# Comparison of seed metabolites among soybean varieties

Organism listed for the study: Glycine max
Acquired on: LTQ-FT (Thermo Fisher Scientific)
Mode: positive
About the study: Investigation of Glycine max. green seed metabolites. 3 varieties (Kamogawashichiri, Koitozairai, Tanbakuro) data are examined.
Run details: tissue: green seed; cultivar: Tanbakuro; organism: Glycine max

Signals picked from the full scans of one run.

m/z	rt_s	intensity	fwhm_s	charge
304.640	2607	1.2e3	52	-
379.039	2610	4.7e3	250	-
1119.693	2610	4.1e3	23	-
1118.776	2610	3.5e3	98	-
613.458	2610	3.3e3	62	-
1120.756	2610	2.6e3	18	-
738.497	2610	2.5e3	15	-
613.471	2610	2.1e3	15	-
736.437	2610	1.9e3	82	-
775.495	2610	1.5e3	46	-
737.534	2610	1.5e3	77	-
937.526	2610	1.3e3	18	-
1119.554	2610	1.3e3	15	-
1133.710	2610	1.1e3	33	-
1101.645	2612	2.7e3	57	-
954.556	2612	2.0e3	41	-
740.534	2612	1.7e3	31	-
1102.835	2612	1.5e3	20	-
1103.620	2612	1.4e3	77	-
377.041	2615	3.4e3	36	-
1101.506	2615	1.4e3	23	-
685.417	2615	1.1e3	41	-
378.050	2615	9.8e2	46	-
379.031	2615	9.1e2	52	-
1101.874	2615	8.3e2	18	-
378.038	2617	4.7e3	59	-
376.019	2617	2.7e3	31	-
756.518	2617	2.4e3	39	1
741.527	2617	2.3e3	59	-
954.638	2617	2.0e3	44	1
780.586	2617	1.7e3	61	-
709.499	2617	1.7e3	23	-
775.513	2617	1.6e3	56	1
338.333	2617	1.4e3	21	-
725.439	2617	1.0e3	59	-
704.523	2620	1.8e3	102	-
777.541	2620	1.7e3	49	-
609.269	2620	1.5e3	36	-
780.589	2620	1.4e3	67	-
609.243	2620	9.7e2	28	-
613.497	2622	2.7e3	54	1
236.184	2622	2.7e3	46	-
736.415	2622	1.5e3	26	-
614.461	2622	1.5e3	54	-
1119.646	2622	1.4e3	46	-
859.435	2622	1.3e3	23	-
810.394	2622	1.1e3	16	-
613.509	2625	2.1e3	64	-
775.562	2625	1.9e3	52	-
782.572	2625	1.6e3	26	-
741.471	2625	1.4e3	29	-
607.266	2625	1.3e3	21	-
695.499	2625	1.2e3	49	-
1103.756	2625	1.2e3	64	-
304.634	2625	1.1e3	46	-
834.404	2625	1.1e3	16	-
1119.867	2625	9.4e2	41	-
381.036	2628	2.8e3	41	-
717.526	2628	1.3e3	34	-
685.514	2628	1.2e3	18	-
1119.603	2628	1.2e3	91	-
742.503	2628	1.1e3	16	-
833.497	2630	4.3e3	31	-
683.465	2630	1.3e3	23	-
718.474	2630	1.2e3	43	-
1120.694	2630	1.2e3	23	-
710.450	2630	9.1e2	90	-
376.018	2633	2.3e3	10	-
707.464	2633	1.8e3	28	-
744.518	2633	1.7e3	28	1
609.229	2633	9.7e2	134	-
1119.554	2635	1.4e3	28	-
559.844	2635	9.5e2	21	-
378.006	2635	8.8e2	21	-
727.510	2638	1.9e3	51	-
860.565	2638	1.7e3	77	-
429.762	2638	9.6e2	36	-
688.500	2641	1.7e3	56	-
702.525	2641	9.5e2	28	-
429.769	2641	7.7e2	10	-
712.502	2643	1.4e3	43	-
686.450	2643	1.2e3	59	-
717.471	2646	3.2e3	77	-
1133.708	2646	1.4e3	126	-
796.549	2646	1.4e3	49	-
1294.764	2646	1.3e3	51	-
685.415	2646	9.0e2	20	-
876.539	2646	8.3e2	20	-
834.500	2648	2.0e3	33	-
188.017	2648	1.5e3	77	-
1123.640	2651	1.6e3	31	-
859.460	2651	1.1e3	28	-
1101.389	2651	8.6e2	23	-
734.498	2653	2.7e3	124	-
485.288	2653	1.8e3	15	-
1118.550	2653	1.6e3	25	-
860.514	2653	1.5e3	38	-
695.401	2653	9.1e2	25	-
703.510	2656	3.0e3	200	-
737.507	2656	1.7e3	23	-
